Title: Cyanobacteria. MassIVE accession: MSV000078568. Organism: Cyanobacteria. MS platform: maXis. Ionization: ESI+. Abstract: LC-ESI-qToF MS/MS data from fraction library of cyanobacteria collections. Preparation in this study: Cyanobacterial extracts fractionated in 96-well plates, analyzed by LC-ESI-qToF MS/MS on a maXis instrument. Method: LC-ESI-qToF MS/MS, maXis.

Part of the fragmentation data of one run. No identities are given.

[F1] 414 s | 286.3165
S, above 50% of base peak: 164.063 258.749 284.293 284.331
M, 10-50%: 107.101 109.148 144.101 173.151 239.243 241.922 248.247 249.154 267.179 268.289 269.154 283.733

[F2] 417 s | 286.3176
S, above 50% of base peak: 164.086 167.144 187.095 187.163 220.944 222.907 237.871 239.101 249.220 255.131 268.299 269.307 269.908 284.337

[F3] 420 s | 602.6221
S, above 50% of base peak: 270.314
M, 10-50%: 148.085 206.125 207.144 211.133 269.088 271.315 301.147 327.231 497.212 555.299
W, below 10%: 143.068 175.150 203.147 226.961 305.105 475.256 481.485

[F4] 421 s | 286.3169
S, above 50% of base peak: 124.084 139.137 153.022 153.163 194.121 207.138 220.932 223.023 233.086 268.282 268.307 284.301 284.332

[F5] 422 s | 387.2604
S, above 50% of base peak: 333.241 385.291
M, 10-50%: 145.032 177.057 202.128 203.105 217.083 236.196 247.061 273.182 315.230 325.229 334.249 350.683 355.282 369.221 385.174 385.226

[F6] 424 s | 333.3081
S, above 50% of base peak: 151.095
M, 10-50%: 133.084
W, below 10%: 107.068 111.120 113.136 123.078 183.220 191.141 228.237 240.121 257.163 276.174 276.839 279.139 313.164 317.279 331.231 331.265

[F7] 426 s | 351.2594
S, above 50% of base peak: 333.300
M, 10-50%: 91.053 123.115 151.093 164.116 177.168 179.105 233.116 249.180 272.297 275.132 287.179 289.249 305.240 317.684 322.173 335.261 349.195

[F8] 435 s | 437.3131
S, above 50% of base peak: 98.974 119.100 177.046 209.128 219.140 221.006 320.225 336.154 357.140 364.209 371.166 371.231 376.187 379.890 393.151 417.410 433.199 435.273

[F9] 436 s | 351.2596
S, above 50% of base peak: 349.174
M, 10-50%: 149.128 151.095 161.124 188.144 197.097 235.217 236.954 252.236 266.232 271.323 290.152 304.260 331.184 331.267 333.239 333.297 349.286

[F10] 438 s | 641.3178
S, above 50% of base peak: 107.963 112.990 194.071 203.099 241.127 263.127 270.972 325.174 351.182 462.229 463.818 484.258 490.171 492.377 549.330 556.270 591.782 639.415

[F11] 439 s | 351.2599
S, above 50% of base peak: 349.175
M, 10-50%: 107.084 114.140 135.109 151.097 216.113 220.926 239.236 241.201 249.186 271.257 313.301 330.135 333.302 334.294 348.298 349.040 349.237

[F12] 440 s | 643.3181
S, above 50% of base peak: 641.301
M, 10-50%: 149.140 173.094 213.093 217.056 221.143 230.123 267.156 278.142 406.816 413.896 465.771 482.193 486.766 568.233 596.844 640.408 641.393

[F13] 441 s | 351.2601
S, above 50% of base peak: 126.032 133.083 219.034 220.977 229.125 241.075 249.176 281.110 289.176 302.887 317.096 331.235 333.202 333.271 334.241 348.301 349.179 349.230

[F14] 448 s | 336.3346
S, above 50% of base peak: 319.296
M, 10-50%: 147.115 191.181 198.185 226.212 235.244 301.288 320.301
W, below 10%: 97.102 137.139 139.108 149.125 170.155 195.187 217.194 235.201 263.237 298.122

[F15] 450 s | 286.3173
S, above 50% of base peak: 284.331
M, 10-50%: 192.187 197.233 207.032 207.224 217.039 219.070 220.934 225.880 229.224 241.925 249.164 263.024 267.266 268.296 276.147 284.155 284.179

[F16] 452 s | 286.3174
S, above 50% of base peak: 284.326
M, 10-50%: 117.089 130.977 133.067 147.016 167.043 198.104 201.082 213.029 221.942 229.110 244.029 262.972 268.269 268.297 269.300

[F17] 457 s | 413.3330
S, above 50% of base peak: 147.081 164.012 213.154 233.083 267.201 291.153 296.872 299.195 301.918 302.298 331.236 341.323 344.138 367.018 371.151 391.276 411.216 411.281

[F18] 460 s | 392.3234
S, above 50% of base peak: 221.171 374.302
M, 10-50%: 109.048 129.062 150.090 152.066 178.114 192.098 222.179 236.158 250.176 252.189 264.191 276.862 290.213 290.271 316.151 390.279

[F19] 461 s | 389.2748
S, above 50% of base peak: 221.174
M, 10-50%: 136.069 150.085 164.106 178.118 220.166 236.166 238.175 250.177 264.193 279.149 290.208 305.112 305.268 318.913 348.740 367.205 374.301

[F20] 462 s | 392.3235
S, above 50% of base peak: 221.174 250.176 374.301
M, 10-50%: 136.076 150.086 164.100 165.111 178.118 192.134 220.168 222.179 236.160 251.180 264.191 290.208 375.313 376.308 390.298

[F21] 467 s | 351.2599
S, above 50% of base peak: 142.156 210.181 224.202 249.190 333.234 334.245 335.295 336.303
M, 10-50%: 135.112 147.122 151.096 173.138 180.113 232.891 233.192 282.905 287.277 313.138

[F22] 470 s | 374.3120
S, above 50% of base peak: 109.091 128.058 134.123 161.094 168.048 176.023 220.936 242.988 255.232 259.890 266.980 315.192 315.355 331.337 333.656 343.995 349.971 358.233

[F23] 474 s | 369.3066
S, above 50% of base peak: 107.082 129.051 169.116 208.205 211.053 238.139 253.170 275.067 287.126 288.893 296.232 307.076 308.113 311.016 312.171 324.228 367.222 367.262

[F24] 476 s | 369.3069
S, above 50% of base peak: 147.072 153.072 168.108 185.937 207.167 235.166 254.077 264.172 283.123 301.213 310.914 321.128 324.328 329.250 333.238 340.813 349.766 367.191

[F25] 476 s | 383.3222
S, above 50% of base peak: 144.084 199.108 221.110 237.142 255.169 265.192 285.140 302.880 314.176 315.224 324.321 331.232 371.658 373.210 381.200
M, 10-50%: 170.925 381.295

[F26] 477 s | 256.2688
S, above 50% of base peak: 117.108 144.170 163.157 188.981 195.903 205.010 208.183 212.240 219.916 225.046 232.054 233.046 241.029 241.186

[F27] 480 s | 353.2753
S, above 50% of base peak: 113.026 218.167 231.146 312.749 335.298 336.291 351.258
M, 10-50%: 158.924 181.157 210.182 220.930 224.199 291.191 295.185 306.874 313.249 334.304 338.341

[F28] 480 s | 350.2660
S, above 50% of base peak: 131.001 163.111 179.180 198.180 212.202 223.047 230.084 231.139 232.142 235.062 240.238 285.167 307.254 319.091 327.238 331.211 333.228 338.140

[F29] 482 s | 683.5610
S, above 50% of base peak: 353.265
M, 10-50%: 126.061 150.104 158.956 354.270 414.979
W, below 10%: 173.023 209.120 277.930 311.135 353.319 354.326 420.213 427.116 506.818 531.188 597.749 646.034

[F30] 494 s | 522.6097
S, above 50% of base peak: 144.008 241.093 243.143 251.084 270.315 271.323 324.310 340.350 350.899 401.164 402.812 473.206 489.889 494.123 501.316 520.367
M, 10-50%: 262.153 510.327
